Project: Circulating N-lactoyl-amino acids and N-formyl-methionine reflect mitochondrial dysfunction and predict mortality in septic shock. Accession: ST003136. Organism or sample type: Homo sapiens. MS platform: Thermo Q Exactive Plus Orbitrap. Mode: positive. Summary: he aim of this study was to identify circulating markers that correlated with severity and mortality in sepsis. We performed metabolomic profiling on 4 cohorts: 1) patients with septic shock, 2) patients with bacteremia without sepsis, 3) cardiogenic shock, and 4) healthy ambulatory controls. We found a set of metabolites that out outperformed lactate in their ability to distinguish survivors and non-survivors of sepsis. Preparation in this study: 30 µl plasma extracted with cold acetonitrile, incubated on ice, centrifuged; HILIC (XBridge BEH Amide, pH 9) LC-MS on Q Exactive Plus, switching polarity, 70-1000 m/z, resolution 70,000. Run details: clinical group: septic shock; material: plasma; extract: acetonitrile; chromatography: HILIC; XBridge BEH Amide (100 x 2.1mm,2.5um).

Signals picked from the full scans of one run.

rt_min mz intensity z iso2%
1.40 97.076 8.0e5 - -
1.40 113.071 4.1e5 - -
1.40 125.071 2.7e5 - -
1.40 114.066 1.2e5 - -
1.43 72.081 6.2e5 - -
1.43 199.169 5.1e5 - -
1.43 86.096 2.7e5 - -
1.45 185.115 1.2e6 - -
1.45 585.270 1.0e6 - -
1.45 197.165 9.4e5 - -
1.45 279.232 6.3e5 - -
1.45 299.258 5.0e5 - -
1.45 152.070 4.1e5 - -
1.45 130.086 3.8e5 - -
1.45 118.065 2.6e5 - -
1.45 253.216 2.4e5 - -
1.45 145.122 2.0e5 - -
1.45 183.078 2.0e5 - -
1.45 146.060 2.0e5 - -
1.45 110.060 1.8e5 - -
1.45 279.159 1.7e5 - -
1.45 168.065 1.6e5 - -
1.46 207.159 9.8e5 - -
1.46 172.133 7.3e5 - -
1.46 252.028 6.4e5 - -
1.46 183.149 5.5e5 - -
1.46 581.239 5.2e5 - -
1.46 142.123 5.1e5 - -
1.46 89.952 4.5e5 - -
1.46 346.122 4.2e5 - -
1.46 321.191 4.2e5 - -
1.46 227.164 3.7e5 - -
1.46 183.102 3.5e5 - -
1.46 191.164 3.0e5 - -
1.46 283.108 2.9e5 - -
1.46 155.107 2.8e5 - -
1.46 209.154 1.9e5 - -
1.46 128.107 1.5e5 - -
1.48 830.568 1.1e6 - -
1.48 88.288 9.3e5 - -
1.48 149.117 9.0e5 - -
1.48 378.112 9.0e5 - -
1.48 848.652 8.9e5 1 -
1.48 850.667 8.6e5 1 -
1.48 92.731 8.0e5 - -
1.48 87.398 7.6e5 - -
1.48 764.558 6.9e5 - -
1.48 846.636 6.0e5 - -
1.48 85.173 5.1e5 - -
1.48 876.684 4.9e5 1 -
1.48 88.399 4.3e5 - -
1.48 840.623 3.7e5 - -
1.48 874.666 3.6e5 - -
1.48 860.617 3.2e5 - -
1.48 878.698 2.7e5 - -
1.48 781.591 1.8e5 - -
1.50 90.176 1.1e6 - -
1.50 86.726 8.8e5 - -
1.50 796.583 6.2e5 1 -
1.50 778.537 5.0e5 - -
1.50 85.397 4.6e5 - -
1.50 750.543 4.5e5 1 -
1.50 748.526 4.4e5 1 -
1.50 724.526 3.3e5 - -
1.50 90.289 2.9e5 - -
1.50 752.558 2.8e5 - -
1.50 195.639 2.6e5 - -
1.50 90.400 2.1e5 - -
1.52 87.510 1.2e6 - -
1.52 125.000 8.3e5 - -
1.52 82.052 6.8e5 - -
1.52 81.392 5.7e5 - -
1.52 792.553 4.0e5 1 -
1.52 98.047 3.1e5 - -
1.52 213.098 2.4e5 - -
1.52 790.539 1.8e5 - -
1.52 87.621 1.5e5 - -
1.52 71.072 1.4e5 - -
1.54 84.060 7.8e5 - -
1.54 184.068 5.7e5 - -
1.54 754.538 4.3e5 1 -
1.54 87.172 2.5e5 - -
1.54 170.848 2.1e5 - -
1.54 87.621 1.9e5 - -
1.54 173.309 1.8e5 - -
1.56 814.625 1.1e6 1 -
1.56 766.537 8.7e5 1 -
1.56 135.102 8.4e5 - -
1.56 81.505 8.0e5 - -
1.56 774.598 7.2e5 1 -
1.56 716.558 6.4e5 - -
1.56 189.639 6.0e5 2 -
1.56 770.566 5.1e5 1 -
1.56 189.890 2.7e5 - -
1.56 81.616 1.5e5 - -
1.58 718.573 1.3e6 1 -
1.58 742.536 8.5e5 1 -
1.58 354.071 8.3e5 - -
1.58 704.522 8.2e5 1 -
1.58 84.731 7.0e5 - -
